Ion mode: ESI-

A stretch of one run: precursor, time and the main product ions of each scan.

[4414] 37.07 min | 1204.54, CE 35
1158.15 (999)

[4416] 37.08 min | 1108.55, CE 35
1062.25 (999)

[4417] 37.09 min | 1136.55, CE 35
1090.24 (999)

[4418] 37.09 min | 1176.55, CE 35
1130.14 (999)

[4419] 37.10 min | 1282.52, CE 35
900.34 (102), 1062.27 (999)

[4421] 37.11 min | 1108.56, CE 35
1062.25 (999)

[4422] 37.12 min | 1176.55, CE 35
1130.08 (999)

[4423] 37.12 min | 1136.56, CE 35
1090.22 (999)

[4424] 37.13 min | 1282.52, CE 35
900.28 (91), 1062.24 (999)

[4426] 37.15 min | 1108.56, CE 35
1062.22 (999)

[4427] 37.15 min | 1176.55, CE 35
1130.09 (999)

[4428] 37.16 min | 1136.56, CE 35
1090.24 (999)

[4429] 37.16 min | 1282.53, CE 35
900.37 (92), 1062.27 (999)

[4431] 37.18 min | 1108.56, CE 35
1062.25 (999)

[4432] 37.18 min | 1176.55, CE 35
1130.10 (999)

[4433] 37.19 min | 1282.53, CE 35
900.31 (78), 1062.22 (999), 1063.32 (42)

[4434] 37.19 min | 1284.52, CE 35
900.32 (75), 1062.29 (999), 1063.28 (361), 1064.27 (103)

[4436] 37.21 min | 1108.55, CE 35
1062.24 (999)

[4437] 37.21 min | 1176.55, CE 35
1130.15 (999)

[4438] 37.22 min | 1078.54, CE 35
1030.27 (126), 1031.55 (159), 1032.30 (999)

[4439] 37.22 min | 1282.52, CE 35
900.45 (87), 1062.28 (999), 1063.27 (68)

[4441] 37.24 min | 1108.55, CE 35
1062.26 (999)

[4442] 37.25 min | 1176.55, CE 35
1130.10 (999)

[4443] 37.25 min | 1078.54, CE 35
1030.25 (51), 1032.19 (999)

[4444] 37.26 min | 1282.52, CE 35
900.34 (99), 1062.30 (999), 1063.29 (107)

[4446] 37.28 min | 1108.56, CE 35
1062.26 (999)

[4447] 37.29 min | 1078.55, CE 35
1031.66 (75), 1032.36 (999)

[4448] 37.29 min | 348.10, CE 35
206.93 (947), 290.87 (234), 303.97 (999), 305.14 (59)

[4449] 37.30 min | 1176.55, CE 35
1062.48 (36), 1128.13 (46), 1130.09 (999)

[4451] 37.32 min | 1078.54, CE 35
1032.28 (999)

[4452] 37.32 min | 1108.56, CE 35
1060.27 (45), 1062.25 (999)

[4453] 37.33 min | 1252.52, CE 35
870.32 (143), 871.44 (48), 1032.30 (999), 1033.30 (373)

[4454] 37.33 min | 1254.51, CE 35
870.36 (93), 871.39 (51), 1032.31 (999), 1033.31 (437), 1034.32 (120)

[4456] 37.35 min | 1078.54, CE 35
1032.34 (999)

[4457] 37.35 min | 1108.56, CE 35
1060.28 (60), 1061.58 (83), 1062.26 (999)

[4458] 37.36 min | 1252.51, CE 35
870.36 (121), 871.36 (37), 1032.30 (999), 1033.43 (331)

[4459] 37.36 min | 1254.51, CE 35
870.34 (114), 871.34 (46), 1032.27 (999), 1033.30 (451), 1034.30 (92)

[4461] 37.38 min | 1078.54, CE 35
1032.23 (999)

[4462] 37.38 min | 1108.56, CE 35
1060.25 (95), 1062.17 (999)

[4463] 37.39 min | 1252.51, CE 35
870.38 (114), 871.36 (40), 1032.30 (999), 1033.37 (375)

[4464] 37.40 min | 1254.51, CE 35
870.30 (97), 871.29 (45), 1032.26 (999), 1033.29 (450), 1034.30 (110)

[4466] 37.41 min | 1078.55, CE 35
1032.22 (999)

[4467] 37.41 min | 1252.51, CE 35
672.11 (34), 870.35 (128), 871.44 (51), 1032.29 (999), 1033.26 (398)

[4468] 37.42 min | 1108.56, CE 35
1032.25 (57), 1060.27 (263), 1061.44 (243), 1062.26 (999)

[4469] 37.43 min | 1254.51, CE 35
870.27 (91), 871.38 (57), 1032.22 (999), 1033.29 (465), 1034.34 (105)

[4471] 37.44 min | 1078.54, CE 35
1032.22 (999)

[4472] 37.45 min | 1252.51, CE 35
870.28 (145), 871.28 (63), 900.27 (43), 1032.26 (999), 1033.26 (402)

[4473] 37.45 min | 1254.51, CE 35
870.35 (116), 871.32 (54), 900.22 (36), 1032.29 (999), 1033.29 (423), 1034.30 (121)

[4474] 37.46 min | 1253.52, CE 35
870.34 (120), 871.43 (45), 900.37 (70), 1032.33 (999), 1033.28 (305), 1034.34 (74)

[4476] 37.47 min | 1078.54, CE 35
1032.24 (999)

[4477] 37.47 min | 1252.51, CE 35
870.32 (133), 871.46 (40), 900.24 (85), 901.32 (34), 1032.30 (999), 1033.32 (327)

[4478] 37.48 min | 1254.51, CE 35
870.29 (105), 871.35 (44), 900.32 (78), 901.28 (39), 1032.26 (999), 1033.29 (452), 1034.29 (98)

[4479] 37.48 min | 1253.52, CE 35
870.35 (106), 871.38 (36), 900.30 (75), 1032.28 (999), 1033.31 (365), 1034.41 (84)

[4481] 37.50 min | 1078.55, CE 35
1032.28 (999)

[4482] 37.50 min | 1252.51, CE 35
870.35 (102), 871.47 (41), 900.29 (74), 901.40 (37), 1032.29 (999), 1033.30 (370)

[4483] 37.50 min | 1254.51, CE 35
870.36 (101), 871.48 (47), 900.31 (68), 901.30 (40), 1032.27 (999), 1033.30 (447), 1034.38 (88)

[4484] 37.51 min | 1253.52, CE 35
870.35 (103), 871.40 (36), 900.35 (71), 1032.24 (999), 1033.28 (344), 1034.35 (78)

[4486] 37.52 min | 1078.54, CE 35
1032.25 (999)

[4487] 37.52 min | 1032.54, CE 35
576.31 (149), 577.37 (49), 672.14 (172), 673.18 (64), 684.32 (33), 738.25 (207), 739.37 (97), 870.26 (999), 871.30 (582), 900.27 (718), 901.29 (433)

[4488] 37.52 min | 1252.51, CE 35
870.38 (123), 871.36 (41), 900.30 (86), 901.37 (39), 1032.31 (999), 1033.27 (384)

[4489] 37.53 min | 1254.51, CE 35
870.32 (97), 871.40 (47), 900.33 (73), 901.36 (42), 1032.29 (999), 1033.27 (462), 1034.24 (111)

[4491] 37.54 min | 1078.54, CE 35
1032.29 (999)

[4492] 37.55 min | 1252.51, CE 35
870.34 (116), 871.46 (35), 900.28 (82), 901.33 (33), 1032.31 (999), 1033.30 (373)
